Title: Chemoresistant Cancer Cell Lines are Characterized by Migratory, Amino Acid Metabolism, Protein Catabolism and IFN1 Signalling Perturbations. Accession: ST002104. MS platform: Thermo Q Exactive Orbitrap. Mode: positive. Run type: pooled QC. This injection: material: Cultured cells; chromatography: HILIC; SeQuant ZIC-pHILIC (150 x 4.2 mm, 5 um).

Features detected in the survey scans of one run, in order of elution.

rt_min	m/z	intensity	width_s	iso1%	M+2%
0.11	144.9629	3.3e6	10	-	-
0.14	145.0047	1.6e6	9	-	-
0.26	145.0009	3.6e6	5	-	-
0.26	146.9897	2.6e6	25	-	-
0.26	146.9997	1.7e6	13	-	-
0.26	146.9567	7.7e5	10	-	-
0.37	144.9339	1.0e6	21	-	-
0.43	145.0259	1.3e6	19	-	-
0.44	144.9634	2.1e6	11	-	-
0.44	146.9960	1.1e6	23	-	-
0.50	144.9596	1.5e6	5	-	-
0.69	144.9665	1.8e6	15	-	-
0.69	146.9642	8.4e5	7	-	-
0.79	463.6822	7.7e5	43	-	-
0.82	145.0007	2.2e6	26	-	-
0.85	144.9600	2.0e6	5	-	-
0.85	145.0086	1.2e6	7	-	-
0.88	145.0044	2.7e6	8	-	-
0.88	147.0035	1.2e6	12	-	-
0.94	168.0687	1.4e6	5	-	-
0.96	146.9960	1.1e6	20	-	-
0.99	144.9609	1.9e6	15	-	-
1.02	146.9901	2.6e6	80	-	-
1.16	145.0054	2.0e6	5	-	-
1.16	599.4014	7.9e5	36	-	-
1.25	144.9603	1.6e6	7	-	-
1.25	146.9959	1.1e6	12	-	-
1.41	145.0071	7.6e5	9	-	-
1.43	233.9390	8.4e5	21	-	-
1.46	144.9612	2.0e6	15	-	-
1.48	331.2539	7.6e5	13	-	-
1.49	144.9343	1.3e6	52	-	-
1.52	147.0002	1.4e6	12	-	-
1.52	145.0304	1.3e6	23	-	-
1.54	146.9899	2.4e6	35	-	-
1.55	146.9960	1.2e6	13	-	-
1.63	145.0059	1.8e6	5	-	-
1.63	146.9590	1.3e6	21	-	-
1.67	144.9701	3.0e6	171	-	-
1.73	421.0550	7.7e5	9	-	-
1.75	144.9591	1.4e6	16	-	-
1.79	145.0020	2.9e6	4	-	-
1.92	144.9976	3.0e6	34	-	-
1.93	146.9962	1.3e6	25	-	-
1.93	145.0073	1.1e6	14	-	-
2.07	145.0044	2.4e6	23	-	-
2.20	144.9621	2.5e6	8	-	-
2.20	146.9603	1.1e6	7	-	-
2.23	146.9909	2.4e6	48	-	-
2.23	145.0276	1.5e6	130	-	-
2.31	144.9342	1.1e6	10	-	-
2.32	144.9742	2.1e6	6	-	-
2.32	374.2364	8.3e5	11	-	-
2.48	141.1135	1.6e6	79	-	-
2.51	235.9375	7.9e5	4	-	-
2.52	146.9900	2.3e6	36	-	-
2.54	144.9616	3.0e6	10	-	-
2.54	146.9591	1.3e6	12	-	-
2.60	145.0038	2.7e6	11	-	-
2.60	144.9664	2.0e6	13	-	-
2.60	400.2439	1.3e6	54	-	-
2.63	146.9923	1.6e6	35	-	-
2.63	168.0688	8.7e5	27	-	-
2.63	209.1648	7.7e5	26	-	-
2.67	331.2540	8.7e5	10	-	-
2.70	144.9632	2.6e6	14	-	-
2.70	146.9625	1.0e6	20	-	-
2.72	147.0022	9.5e5	9	-	-
2.83	145.0012	2.6e6	18	-	-
2.83	147.0001	1.2e6	20	-	-
2.89	145.0073	9.3e5	11	-	-
2.92	145.0265	1.2e6	15	-	-
2.92	146.9961	1.0e6	21	-	-
2.93	373.2331	3.7e6	123	-	-
2.99	836.5418	1.8e6	8	61	-
2.99	680.5738	1.0e6	10	-	-
3.01	213.0989	3.0e6	14	21	-
3.01	884.5418	3.0e6	6	63	-
3.01	812.5421	2.0e6	8	59	-
3.01	816.5742	1.9e6	12	52	-
3.01	520.3557	1.4e6	7	-	-
3.01	818.5882	1.3e6	8	62	-
3.01	339.2890	1.3e6	8	-	-
3.01	383.2172	1.3e6	54	-	-
3.01	862.5571	1.2e6	8	76	-
3.01	864.5698	1.2e6	7	73	-
3.01	677.4173	1.2e6	8	-	-
3.01	775.5476	1.2e6	11	-	-
3.01	810.5245	1.2e6	6	-	-
3.01	215.0353	7.9e5	15	-	-
3.02	766.5562	4.8e6	8	52	11
3.02	475.2968	3.3e6	8	31	-
3.02	814.5580	3.2e6	8	44	-
3.02	764.5410	3.0e6	8	50	-
3.02	214.0908	1.8e6	11	-	-
3.02	144.9664	1.6e6	8	-	-
3.02	679.4348	1.5e6	6	-	-
3.02	763.5291	1.3e6	7	-	-
3.02	566.3034	1.1e6	9	-	-
3.02	577.3669	1.1e6	7	-	-
3.02	738.5260	8.3e5	7	-	-
3.04	788.5417	4.8e6	9	46	-
3.04	904.5904	4.2e6	9	59	-
3.04	790.5562	4.0e6	11	53	-
3.04	651.4032	1.9e6	7	37	-
3.04	805.5741	1.1e6	5	-	-
3.05	570.4726	2.6e6	11	29	-
3.05	902.5743	2.5e6	8	57	-
3.05	826.5584	1.8e6	8	-	-
3.05	760.5105	1.6e6	12	51	-
3.05	850.5570	1.5e6	7	-	-
3.05	369.3510	1.3e6	5	-	-
3.05	588.4840	1.3e6	8	46	-
3.05	1006.6583	1.1e6	7	-	-
3.05	786.5255	8.8e5	7	58	-
3.05	928.5885	7.8e5	6	-	-
3.07	801.5514	3.5e6	7	-	-
3.07	802.5567	3.2e6	9	37	69
3.07	906.6045	2.8e6	8	63	-
3.07	852.5598	2.3e6	7	52	-
3.07	762.5247	2.2e6	11	-	-
3.07	990.6650	1.8e6	9	65	-
3.07	878.5734	1.6e6	8	48	-
3.07	416.2673	1.0e6	6	-	-
3.07	930.6043	9.0e5	5	-	-
3.07	414.3582	8.7e5	7	-	-
3.08	880.5893	4.7e6	9	50	25
3.08	674.4613	3.6e6	8	48	-
3.08	1210.8131	2.5e6	8	88	-
3.08	709.5104	1.6e6	7	-	-
3.08	558.5087	1.4e6	19	-	-
3.08	132.7580	7.9e5	6	-	-
3.10	776.5499	1.6e6	7	-	-
3.10	603.4657	1.5e6	6	-	-
3.10	611.1838	1.5e6	8	-	-
3.11	586.4383	4.1e6	9	50	-
3.11	618.3125	4.1e6	8	41	48
3.11	610.5392	2.2e6	9	-	-
3.11	401.3251	1.9e6	10	-	-
3.11	930.2689	1.7e6	15	-	-
3.11	460.2935	1.3e6	10	-	-
3.11	774.5401	1.2e6	10	-	-
3.11	504.3597	1.2e6	12	-	-
3.11	487.3349	9.9e5	8	-	-
3.11	554.1752	7.9e5	5	-	-
3.13	425.3623	5.0e6	15	30	-
3.13	839.3378	3.6e6	11	41	95
3.13	436.3421	3.5e6	10	23	-
3.13	371.3157	3.3e6	13	-	-
3.13	712.3803	2.4e6	16	-	-
3.13	748.5278	2.2e6	19	55	-
3.13	610.1826	2.1e6	10	-	-
3.13	530.4780	1.5e6	12	-	-
3.13	722.5107	1.2e6	4	-	-
3.13	504.3206	1.2e6	13	-	-
3.13	480.4049	1.2e6	7	-	-
3.13	684.5706	1.1e6	17	-	-
3.13	612.1828	9.5e5	5	-	-
3.13	582.5105	7.7e5	5	-	-
3.14	1000.7868	4.3e6	7	58	-
3.14	798.5873	2.4e6	10	-	-
3.14	766.5265	2.3e6	5	-	-
3.14	638.5706	1.7e6	10	-	-
3.14	536.1653	1.7e6	8	52	-
3.14	190.0499	1.4e6	26	-	-
3.14	463.3775	1.1e6	10	-	-
3.14	170.1182	8.9e5	12	-	-
3.14	928.2720	8.4e5	10	-	-
3.14	474.4163	7.6e5	8	-	-
3.16	429.3727	3.1e6	11	33	-
3.16	724.5264	2.2e6	18	62	-
3.16	612.5547	1.5e6	22	-	-
3.16	864.6259	1.3e6	7	-	-
3.16	441.3314	1.2e6	9	-	-
3.16	87.5104	1.1e6	5	-	-
3.16	463.3441	9.9e5	10	-	-
3.16	854.5721	9.2e5	14	-	-
3.16	660.5759	7.8e5	7	-	-
3.17	836.6129	4.3e6	34	-	-
3.17	502.3163	4.0e6	8	29	-
3.17	614.5710	3.4e6	58	-	-
3.17	418.3525	3.3e6	16	33	-
3.17	419.3156	2.1e6	13	-	-
3.17	679.5661	1.7e6	4	-	-
3.17	601.4714	1.5e6	19	-	-
3.17	858.5950	8.5e5	10	-	-
3.19	556.4415	4.2e6	17	-	-
3.19	708.4875	3.3e6	13	47	-
3.19	647.4581	3.1e6	16	56	-
3.19	388.3408	3.0e6	12	-	-
3.19	688.5189	2.9e6	14	-	-
3.19	420.2590	1.9e6	12	-	-
3.19	703.5124	1.1e6	16	-	-
3.19	424.3057	1.0e6	14	-	-
3.20	768.5922	5.1e6	20	-	-
3.20	776.5728	4.8e6	15	-	-
3.20	644.4939	3.8e6	14	41	-
3.20	781.5548	3.0e6	14	-	-
3.20	360.3188	2.1e6	45	-	-
3.20	796.5402	1.7e6	5	-	-
3.20	551.5027	1.2e6	10	-	-
3.20	121.0284	1.0e6	12	-	-
3.20	830.5651	9.4e5	7	-	-
3.22	600.4681	3.6e6	18	-	-
3.22	226.1802	3.0e6	17	-	-
3.22	728.5203	2.6e6	19	-	-
3.22	766.5757	2.6e6	14	-	-
3.22	818.6022	2.4e6	26	56	-
3.22	752.5126	2.4e6	16	-	-
3.22	675.6745	2.1e6	27	-	-
3.22	87.1760	1.7e6	33	-	-
3.22	374.3259	1.7e6	21	-	-
3.22	696.6473	1.1e6	10	-	-
3.22	584.3966	1.0e6	5	-	-
3.24	87.5112	2.7e6	7	-	-
3.24	743.5790	1.5e6	18	-	-
3.24	89.8425	1.1e6	15	-	-
3.24	751.5460	1.0e6	14	-	-
3.24	87.2872	1.0e6	13	-	-
3.25	488.3586	4.8e6	23	-	-
3.25	450.3791	3.6e6	19	26	-
3.25	341.3048	2.5e6	14	-	-
3.25	754.5340	2.3e6	21	-	-
3.25	740.6183	1.4e6	8	-	-
3.25	689.5219	1.1e6	12	-	-
3.27	772.5805	5.3e6	18	-	-
3.27	792.5909	5.1e6	22	63	-
3.27	780.5508	4.7e6	19	-	-
3.27	512.4159	4.1e6	15	-	-
3.27	355.3681	3.9e6	40	-	-
3.27	299.2579	3.2e6	15	-	-
3.27	838.6267	2.5e6	14	-	-
3.27	244.1906	2.3e6	17	-	-
3.27	615.5738	1.8e6	33	-	-
3.27	209.1536	1.5e6	17	-	-
3.27	436.3993	1.4e6	18	-	-
3.27	860.6168	1.3e6	13	-	-
3.27	87.6230	9.2e5	14	-	-
3.28	774.5956	3.3e6	34	-	-
3.28	742.5747	2.9e6	21	-	-
3.28	820.6096	2.8e6	16	-	-
3.28	340.3483	2.5e6	14	-	-
3.28	777.5765	1.9e6	20	-	-
3.28	767.5756	1.5e6	15	-	-
3.28	729.5235	1.3e6	9	-	-
3.28	366.3729	1.1e6	21	-	-
3.28	184.0671	1.1e6	22	-	-
3.28	87.1739	1.1e6	24	-	-
3.28	184.0741	8.4e5	16	-	-
3.30	468.3894	4.2e6	21	24	-
3.30	336.3266	3.7e6	34	-	-
3.30	354.3363	3.5e6	23	-	-
3.30	87.5114	3.1e6	10	-	-
3.30	744.5447	2.8e6	13	-	-
3.30	690.5422	2.8e6	27	-	-
3.30	316.2843	2.4e6	15	-	-
3.30	837.6156	2.4e6	20	-	-
3.30	310.3103	2.0e6	42	-	-
3.30	416.7783	1.4e6	13	-	-
3.30	557.4455	1.3e6	16	-	-
3.30	755.5376	1.2e6	20	-	-
3.30	196.6482	7.7e5	12	-	-
3.31	735.5674	4.0e6	33	-	-
3.31	444.3318	3.8e6	17	-	-
3.31	424.3632	3.8e6	16	-	-
3.31	746.5583	3.7e6	14	-	-
3.31	716.5564	3.6e6	27	-	-
3.31	769.5917	2.1e6	19	-	-
3.31	513.4193	1.5e6	11	-	-
3.31	409.3713	1.3e6	38	-	-
3.31	787.5270	1.3e6	9	-	-
3.31	378.3485	1.1e6	9	-	-
3.31	297.2426	1.1e6	10	-	-
3.31	750.3362	9.9e5	9	-	-
3.31	86.9519	9.1e5	25	-	-
3.31	90.0665	8.7e5	32	-	-
3.33	678.5029	4.0e6	25	-	-
3.33	773.5828	2.7e6	19	-	-
3.33	797.6221	2.3e6	42	-	-
3.33	775.6021	1.7e6	20	-	-
3.33	489.3619	1.4e6	17	-	-
3.33	330.2634	8.9e5	6	-	-
3.33	787.6650	8.3e5	11	-	-
3.34	422.3474	3.9e6	27	-	-
3.34	87.3971	1.7e6	33	-	-
3.34	378.2646	1.7e6	20	-	-
3.34	337.3296	1.3e6	21	-	-
3.34	394.3157	1.2e6	8	-	-
3.34	352.3212	1.1e6	31	-	-
3.36	702.5596	3.4e6	25	-	-
3.36	380.3365	2.5e6	26	-	-
3.36	702.5028	1.7e6	17	-	-
3.36	679.5669	1.4e6	36	-	-
3.36	145.0018	9.7e5	6	-	-
3.37	796.6200	3.7e6	33	-	-
3.37	167.0339	2.3e6	14	-	-
3.37	281.2476	1.1e6	14	-	-
3.37	664.5191	1.0e6	9	-	-
3.37	370.3272	8.7e5	14	-	-
3.39	717.5597	2.4e6	19	-	-
3.39	271.2268	2.1e6	13	-	-
3.39	800.6139	1.8e6	45	-	-
3.39	693.5611	1.5e6	27	-	-
3.39	362.2900	1.4e6	25	-	-
3.39	356.2803	1.4e6	26	-	-
3.39	391.3430	1.1e6	5	-	-
3.39	324.8257	9.7e5	13	-	-
3.39	334.3104	9.6e5	18	-	-
3.39	445.3355	8.5e5	18	-	-
3.39	355.3412	7.9e5	14	-	-
3.40	408.3683	4.5e6	31	-	-
3.40	768.5275	4.2e6	16	63	-
3.40	392.3376	1.3e6	24	-	-
3.40	821.6170	1.3e6	27	-	-
3.40	412.7821	9.7e5	11	-	-
3.42	675.5424	3.8e6	22	40	-
3.42	409.1787	1.3e6	12	-	-
3.42	304.2482	1.2e6	9	-	-
3.42	336.3089	1.2e6	14	-	-
3.42	149.1326	1.0e6	17	-	-
3.43	745.5898	4.3e6	7	-	-
3.43	373.2944	3.2e6	23	-	-
3.43	400.3050	2.0e6	25	-	-
3.43	432.3678	1.5e6	21	-	-
3.43	357.2997	1.4e6	33	-	-
3.43	287.2405	1.2e6	30	-	-
3.43	97.5696	7.6e5	9	-	-
3.45	657.5455	1.6e6	31	-	-
3.45	736.5722	1.5e6	10	-	-
3.45	816.6394	1.2e6	11	-	-
3.45	87.6235	8.9e5	41	-	-
3.46	720.5841	3.3e6	40	-	-
3.46	355.2840	2.7e6	24	-	-
3.46	87.5114	2.5e6	9	-	-
3.46	748.6098	2.2e6	44	-	-
3.46	510.4523	1.4e6	39	-	-
3.46	352.2924	1.2e6	10	-	-
3.46	385.2942	1.1e6	11	-	-
3.46	1195.8173	1.1e6	7	-	-
3.48	773.6237	3.0e6	18	-	-
3.48	387.2579	2.0e6	10	-	-
3.48	96.8267	1.3e6	13	-	-
3.48	599.3191	9.9e5	14	-	-
3.49	246.1521	2.5e6	11	-	-
3.49	347.2789	1.8e6	16	-	-
3.49	478.3891	1.5e6	28	-	-
3.49	406.3445	1.5e6	10	-	-
3.49	801.6168	1.5e6	6	-	-
3.49	297.2422	1.3e6	8	-	-
3.49	786.5222	1.3e6	11	-	-
3.49	370.3295	9.5e5	19	-	-
3.51	691.5393	1.6e6	30	-	-
3.51	524.2985	1.5e6	11	-	-
3.51	689.5792	1.1e6	13	-	-
3.52	286.2375	5.3e6	28	-	-
3.52	692.5565	2.4e6	26	-	-
3.52	644.4936	1.8e6	5	-	-
3.52	480.4044	1.5e6	26	-	-
3.52	729.5882	1.3e6	9	-	-
3.52	744.6493	1.3e6	42	-	-
3.52	146.9863	1.2e6	21	-	-
3.52	360.3466	1.1e6	20	-	-
3.52	840.6434	9.6e5	7	-	-
3.52	92.0583	8.1e5	62	-	-
3.52	267.1952	8.1e5	11	-	-
3.54	815.6325	2.9e6	46	-	-
3.54	482.4200	2.7e6	32	48	-
3.54	440.3736	2.1e6	24	-	-
3.54	347.1641	1.3e6	7	-	-
3.54	359.1639	1.3e6	13	-	-
3.54	798.6330	1.3e6	14	-	-
3.54	167.1430	1.2e6	22	-	-
3.54	680.5781	1.1e6	6	-	-
3.55	313.2734	3.2e6	42	-	-
3.55	284.2220	3.2e6	25	-	-
3.55	354.2691	2.0e6	20	-	-
3.55	375.3101	1.7e6	27	-	-
3.55	144.9704	1.4e6	13	-	-
3.55	324.8259	1.1e6	5	-	-
3.57	421.3170	2.0e6	34	-	-
3.57	382.3003	1.4e6	32	-	-
3.57	456.3987	1.2e6	33	-	-
3.57	391.3435	1.0e6	7	-	-
3.57	294.1515	7.8e5	10	-	-
3.57	505.7127	7.6e5	8	-	-
3.58	158.0812	2.2e6	16	-	-
3.58	304.1576	1.5e6	8	-	-
3.58	269.2110	1.5e6	23	-	-
3.58	369.0786	1.2e6	11	-	-
3.58	338.3632	9.2e5	7	-	-
3.58	249.1848	9.2e5	24	-	-
3.58	508.4359	7.9e5	7	-	-
3.60	332.2873	2.9e6	22	-	-
3.60	345.1847	1.8e6	38	-	-
3.60	712.5848	1.4e6	45	-	-
3.60	770.6716	1.0e6	4	-	-
3.60	144.9370	9.7e5	38	-	-
3.60	247.2270	8.4e5	15	-	-
3.61	768.5358	1.9e6	11	-	-
3.61	630.5103	1.8e6	24	-	-
